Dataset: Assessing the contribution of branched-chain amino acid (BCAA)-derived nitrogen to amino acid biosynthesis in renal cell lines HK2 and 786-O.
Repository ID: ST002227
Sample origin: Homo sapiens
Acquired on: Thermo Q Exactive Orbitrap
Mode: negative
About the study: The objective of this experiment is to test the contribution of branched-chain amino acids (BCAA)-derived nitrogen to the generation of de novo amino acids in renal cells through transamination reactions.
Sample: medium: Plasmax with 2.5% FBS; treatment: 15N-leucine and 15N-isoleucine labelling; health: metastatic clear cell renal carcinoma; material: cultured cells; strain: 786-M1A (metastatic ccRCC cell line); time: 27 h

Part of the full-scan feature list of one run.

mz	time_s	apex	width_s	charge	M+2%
329.152	387	4.5e5	34	1	-
326.759	387	2.9e5	38	-	-
328.168	387	1.8e5	38	-	-
386.714	387	1.6e5	36	-	-
215.092	387	6.0e4	25	-	-
324.762	388	1.6e5	35	-	-
208.948	388	7.3e4	15	-	-
145.028	388	5.6e4	28	-	-
244.058	388	5.3e4	15	-	-
188.092	389	7.5e5	29	1	-
328.756	389	3.1e5	34	-	-
112.017	389	3.0e5	15	-	-
384.717	389	1.7e5	35	-	-
500.634	389	1.3e5	25	-	-
564.583	389	9.7e4	19	-	-
156.066	389	9.1e4	36	-	-
146.045	389	5.9e4	26	-	-
290.913	389	5.3e4	20	-	-
266.803	390	4.2e5	40	-	-
444.673	390	2.1e5	33	-	-
502.631	390	1.8e5	23	-	-
442.676	390	1.6e5	31	-	-
226.108	390	1.1e5	29	-	-
382.720	390	9.1e4	15	-	-
347.137	390	7.9e4	11	-	-
506.625	390	7.0e4	18	-	-
397.197	390	6.5e4	31	-	-
286.771	390	6.1e4	25	-	-
390.709	390	5.6e4	11	-	-
268.901	392	5.6e5	48	-	-
290.905	392	2.2e5	21	-	-
115.040	392	2.1e5	50	-	-
150.032	392	1.8e5	11	-	-
174.954	392	1.6e5	29	-	-
504.628	392	1.5e5	18	-	-
76.970	392	1.3e5	13	-	-
96.960	392	1.3e5	14	-	-
82.954	392	9.8e4	9	-	-
307.166	392	9.3e4	15	-	-
160.841	392	8.9e4	11	-	-
316.980	392	8.7e4	18	-	-
162.838	392	8.6e4	10	-	-
620.545	392	7.7e4	11	-	-
164.839	392	7.3e4	13	-	-
121.944	392	6.6e4	15	-	-
152.029	392	6.3e4	9	-	-
311.911	393	7.8e5	45	-	-
268.800	393	7.7e5	40	-	-
364.888	393	6.8e5	18	1	53
215.041	393	5.3e5	13	1	-
234.930	393	4.6e5	43	-	-
390.885	393	4.2e5	18	1	46
183.015	393	3.2e5	13	-	-
140.010	393	2.8e5	13	-	-
251.018	393	1.7e5	11	-	-
96.977	393	1.6e5	8	-	-
560.590	393	1.5e5	25	-	-
558.592	393	1.1e5	19	-	-
348.875	393	8.7e4	11	-	-
413.878	393	7.4e4	16	-	-
395.867	393	5.9e4	11	-	-
578.560	393	5.7e4	9	-	-
253.015	393	5.7e4	10	-	-
518.605	393	5.7e4	15	-	-
202.071	393	5.4e4	24	-	-
282.083	393	5.4e4	8	-	-
444.863	393	5.4e4	9	-	-
498.637	393	5.3e4	5	-	-
460.647	393	4.9e4	29	-	-
93.019	393	4.9e4	10	-	-
313.908	394	7.0e5	45	-	-
270.797	394	5.1e5	43	-	-
335.901	394	3.5e5	21	-	-
440.871	394	3.4e5	18	1	39
414.875	394	2.9e5	18	1	21
310.901	394	2.4e5	26	1	-
396.864	394	2.4e5	23	1	-
272.794	394	2.0e5	40	-	-
379.908	394	1.8e5	21	-	-
469.002	394	1.4e5	10	1	-
518.848	394	1.4e5	13	1	-
446.670	394	1.4e5	34	-	-
207.978	394	1.3e5	9	-	-
389.888	394	1.3e5	13	-	-
562.587	394	1.1e5	31	-	-
209.975	394	1.1e5	9	-	-
318.060	394	9.2e4	11	-	-
562.855	394	8.0e4	11	-	-
284.774	394	7.4e4	26	-	-
392.022	394	6.3e4	9	-	-
561.859	394	5.8e4	7	-	-
354.908	394	5.5e4	10	-	-
154.928	394	5.4e4	13	-	-
269.058	394	5.2e4	6	-	-
207.071	394	4.9e4	6	-	-
169.098	395	6.7e5	19	1	-
174.946	395	4.4e5	19	-	-
210.841	395	2.7e5	23	-	-
173.957	395	2.3e5	25	-	-
346.878	395	1.6e5	16	-	-
